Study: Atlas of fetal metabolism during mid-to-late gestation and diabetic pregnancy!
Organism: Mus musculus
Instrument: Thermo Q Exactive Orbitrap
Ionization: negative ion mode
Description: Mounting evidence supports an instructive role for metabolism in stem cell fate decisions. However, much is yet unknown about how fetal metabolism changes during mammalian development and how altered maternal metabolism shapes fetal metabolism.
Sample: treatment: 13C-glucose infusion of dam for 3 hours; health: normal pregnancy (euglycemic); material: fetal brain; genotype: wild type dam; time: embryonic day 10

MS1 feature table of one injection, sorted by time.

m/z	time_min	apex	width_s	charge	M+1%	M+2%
288.9961	9.10	1.3e5	20	-	-	-
307.0065	9.10	1.2e5	20	-	-	-
335.9648	9.10	1.0e5	16	-	-	-
299.0143	9.10	9.9e4	16	-	-	-
321.0625	9.10	7.4e4	16	-	-	-
455.9238	9.10	7.1e4	16	-	-	-
285.0183	9.10	6.2e4	13	-	-	-
272.9234	9.10	6.0e4	26	-	-	-
326.9879	9.10	5.6e4	13	-	-	-
167.0007	9.10	5.4e4	17	-	-	-
433.9414	9.10	4.7e4	16	-	-	-
396.9909	9.10	4.4e4	16	-	-	-
203.0663	9.10	4.1e4	20	-	-	-
404.0524	9.10	4.0e4	30	-	-	-
255.9121	9.10	3.9e4	26	-	-	-
105.0179	9.10	3.8e4	36	-	-	-
377.9208	9.10	3.7e4	13	-	-	-
362.9954	9.10	3.6e4	13	-	-	-
332.8897	9.10	3.4e4	30	-	-	-
280.0350	9.10	2.9e4	30	-	-	-
265.0421	9.10	2.8e4	23	-	-	-
256.9092	9.10	2.5e4	37	-	-	-
477.9062	9.10	2.5e4	20	-	-	-
139.0057	9.10	2.3e4	85	-	-	-
350.9002	9.10	2.3e4	26	-	-	-
236.9020	9.16	1.0e5	33	-	-	-
132.9709	9.16	9.9e4	36	-	-	-
182.9548	9.16	7.3e4	72	-	-	-
96.9935	9.16	7.0e4	20	-	-	-
133.0330	9.16	5.8e4	23	-	-	-
356.9985	9.16	5.2e4	20	-	-	-
98.9725	9.16	5.2e4	33	-	-	-
336.8707	9.16	5.1e4	16	-	-	-
314.9646	9.16	5.0e4	30	-	-	-
196.9497	9.16	4.7e4	23	-	-	-
196.8937	9.16	4.5e4	13	-	-	-
238.9764	9.16	4.1e4	13	-	-	-
274.9385	9.16	3.9e4	16	-	-	-
96.9648	9.16	3.8e4	20	-	-	-
394.8452	9.16	3.4e4	30	-	-	-
133.0211	9.16	3.1e4	20	-	-	-
133.0023	9.16	3.0e4	23	-	-	-
531.9182	9.16	3.0e4	13	-	-	-
553.9006	9.16	2.4e4	13	-	-	-
262.0320	9.16	2.3e4	23	-	-	-
250.0022	9.16	2.2e4	13	-	-	-
158.9241	9.16	1.6e4	40	-	-	-
256.9169	9.16	1.3e4	13	-	-	-
200.9853	9.21	1.4e5	23	-	-	-
71.0124	9.21	1.2e5	23	-	-	-
390.8996	9.21	8.5e4	23	-	-	-
512.8212	9.21	7.3e4	16	-	-	-
352.8893	9.21	7.0e4	26	-	-	-
316.9535	9.21	6.3e4	23	-	-	-
96.9793	9.21	6.2e4	16	-	-	-
448.0622	9.21	6.0e4	20	-	-	-
236.9871	9.21	5.6e4	36	-	-	-
543.0285	9.21	4.9e4	16	-	-	-
414.8445	9.21	4.6e4	20	-	-	-
252.9723	9.21	4.1e4	20	-	-	-
308.9679	9.21	4.0e4	20	-	-	-
432.8555	9.21	3.8e4	20	-	-	-
641.0058	9.21	3.2e4	13	-	-	-
450.0686	9.21	3.0e4	16	-	-	-
229.0709	9.21	3.0e4	16	-	-	-
72.9916	9.21	2.9e4	23	-	-	-
294.9270	9.21	2.5e4	16	-	-	-
330.8787	9.21	2.5e4	26	-	-	-
428.8448	9.21	2.2e4	23	-	-	-
96.9550	9.21	2.0e4	23	-	-	-
630.8174	9.21	1.9e4	13	-	-	-
232.9788	9.21	1.7e4	33	-	-	-
88.0026	9.21	1.2e4	437	-	-	-
303.0116	9.26	1.5e5	16	1	34	23
132.9725	9.26	1.4e5	20	1	16	-
480.9808	9.26	1.0e5	20	1	26	-
336.8865	9.26	8.0e4	33	-	-	-
269.9772	9.26	7.4e4	20	-	-	-
338.9879	9.26	6.8e4	16	-	-	-
306.0216	9.26	5.7e4	16	-	-	-
326.9337	9.26	5.5e4	20	-	-	-
434.8632	9.26	5.4e4	26	-	-	-
272.9469	9.26	5.3e4	23	-	-	-
510.8596	9.26	5.1e4	20	-	-	-
406.0334	9.26	5.1e4	33	-	-	-
118.0126	9.26	5.0e4	20	-	-	-
412.8685	9.26	5.0e4	26	-	-	-
364.9436	9.26	4.4e4	13	-	-	-
137.0235	9.26	4.2e4	26	-	-	-
96.9437	9.26	4.1e4	33	-	-	-
341.9979	9.26	4.0e4	13	-	-	-
96.9714	9.26	3.9e4	20	-	-	-
532.8423	9.26	3.7e4	23	-	-	-
361.0172	9.26	3.7e4	20	-	-	-
504.0102	9.26	3.5e4	26	-	-	-
379.0281	9.26	3.1e4	13	-	-	-
232.9016	9.26	3.1e4	37	-	-	-
133.9761	9.26	2.9e4	13	-	-	-
502.9501	9.26	2.8e4	20	-	-	-
254.8750	9.26	2.8e4	58	-	-	-
